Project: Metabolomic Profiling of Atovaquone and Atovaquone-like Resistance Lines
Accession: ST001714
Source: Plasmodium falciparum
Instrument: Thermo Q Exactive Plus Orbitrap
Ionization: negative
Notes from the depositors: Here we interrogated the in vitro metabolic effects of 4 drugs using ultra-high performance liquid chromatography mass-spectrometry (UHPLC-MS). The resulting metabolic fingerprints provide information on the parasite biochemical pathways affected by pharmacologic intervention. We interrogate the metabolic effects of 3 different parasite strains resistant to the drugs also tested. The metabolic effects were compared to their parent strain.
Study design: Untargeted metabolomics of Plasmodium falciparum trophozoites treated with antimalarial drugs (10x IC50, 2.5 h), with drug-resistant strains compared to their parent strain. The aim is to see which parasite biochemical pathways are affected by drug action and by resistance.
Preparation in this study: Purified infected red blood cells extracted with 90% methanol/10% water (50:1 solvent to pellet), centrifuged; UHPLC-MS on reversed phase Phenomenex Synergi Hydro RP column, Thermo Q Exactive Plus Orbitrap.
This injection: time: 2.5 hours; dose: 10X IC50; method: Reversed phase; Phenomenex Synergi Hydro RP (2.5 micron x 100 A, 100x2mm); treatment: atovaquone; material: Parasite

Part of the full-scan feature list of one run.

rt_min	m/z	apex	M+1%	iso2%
19.11	373.271	4.0e5	22	-
19.11	697.539	3.6e5	45	-
19.11	411.262	1.7e5	-	-
19.11	480.217	1.3e5	-	-
19.11	508.375	9.5e4	-	-
19.11	458.273	9.1e4	-	-
19.11	268.228	8.8e4	-	-
19.11	659.476	8.7e4	-	-
19.12	428.313	6.0e5	23	-
19.12	412.271	2.4e5	24	20
19.12	636.460	1.0e5	-	-
19.13	313.214	2.7e5	18	-
19.13	448.326	2.2e5	19	-
19.13	595.506	9.4e4	37	-
19.14	269.187	4.2e5	15	-
19.14	318.184	3.4e5	19	31
19.14	509.360	3.2e5	33	-
19.14	368.292	1.9e5	22	-
19.14	724.407	9.0e4	-	-
19.14	447.330	9.0e4	-	-
19.15	640.350	2.4e5	46	-
19.15	726.496	2.0e5	50	-
19.15	303.229	1.9e5	-	-
19.15	656.381	1.6e5	37	-
19.15	496.339	1.4e5	25	-
19.15	329.209	1.1e5	-	-
19.15	579.511	1.0e5	38	-
19.15	305.164	9.1e4	-	-
19.16	501.250	3.5e5	31	-
19.16	449.174	2.1e5	26	32
19.16	690.366	1.2e5	43	-
19.16	457.187	1.2e5	25	-
19.16	256.228	1.2e5	-	-
19.17	459.203	3.3e5	26	-
19.17	354.265	1.7e5	19	-
19.17	362.255	1.2e5	-	-
19.17	304.187	8.9e4	-	-
19.18	494.970	4.2e5	10	-
19.18	302.189	3.1e5	-	-
19.18	493.365	2.8e5	28	-
19.18	395.328	2.2e5	24	-
19.18	389.258	2.0e5	22	28
19.18	580.433	1.0e5	-	-
19.18	302.234	8.8e4	-	-
19.21	449.150	3.7e5	19	-
19.21	307.203	1.0e5	-	-
19.21	301.205	1.0e5	-	-
19.22	360.240	4.3e5	19	8
19.22	325.250	3.2e5	25	-
19.22	379.260	1.5e5	-	-
19.22	336.195	1.2e5	-	-
19.22	483.380	9.2e4	-	-
19.23	380.244	4.7e5	25	-
19.23	297.218	2.2e5	19	-
19.23	630.365	1.0e5	37	-
19.23	637.454	9.1e4	-	-
19.24	740.511	3.4e5	46	13
19.24	593.527	1.9e5	42	-
19.24	322.186	1.8e5	-	-
19.24	298.164	1.0e5	-	-
19.25	634.481	2.7e5	39	-
19.25	781.465	2.0e5	43	-
19.25	723.565	1.6e5	44	-
19.25	632.465	8.8e4	-	-
19.26	716.534	2.7e5	48	-
19.26	721.549	1.5e5	43	-
19.26	576.402	1.1e5	48	-
19.26	592.543	1.0e5	45	-
19.26	648.460	1.0e5	44	-
19.26	470.397	1.0e5	-	-
19.27	408.310	5.5e5	23	-
19.27	650.476	5.3e5	39	-
19.27	668.486	4.7e5	35	-
19.27	357.276	3.6e5	20	-
19.27	449.264	3.3e5	23	-
19.27	467.186	3.2e5	20	-
19.27	652.492	3.1e5	32	-
19.27	320.224	2.9e5	22	-
19.27	415.318	2.8e5	24	-
19.27	757.510	2.5e5	45	-
19.27	480.344	2.1e5	30	-
19.27	386.328	2.1e5	-	-
19.27	609.522	2.0e5	44	-
19.27	422.295	2.0e5	-	-
19.27	716.557	2.0e5	45	-
19.27	675.603	1.9e5	43	-
19.27	338.234	1.7e5	25	-
19.27	543.474	1.7e5	42	-
19.27	666.471	1.7e5	38	-
19.27	309.171	1.5e5	-	-
19.27	668.505	1.5e5	-	-
19.27	430.256	1.4e5	-	-
19.27	694.575	1.4e5	48	-
19.27	730.502	1.3e5	45	-
19.27	553.459	1.3e5	-	-
19.27	362.284	1.2e5	-	-
19.27	403.237	1.1e5	-	-
19.27	431.273	1.0e5	-	-
19.27	471.292	1.0e5	-	-
19.27	429.278	1.0e5	-	-
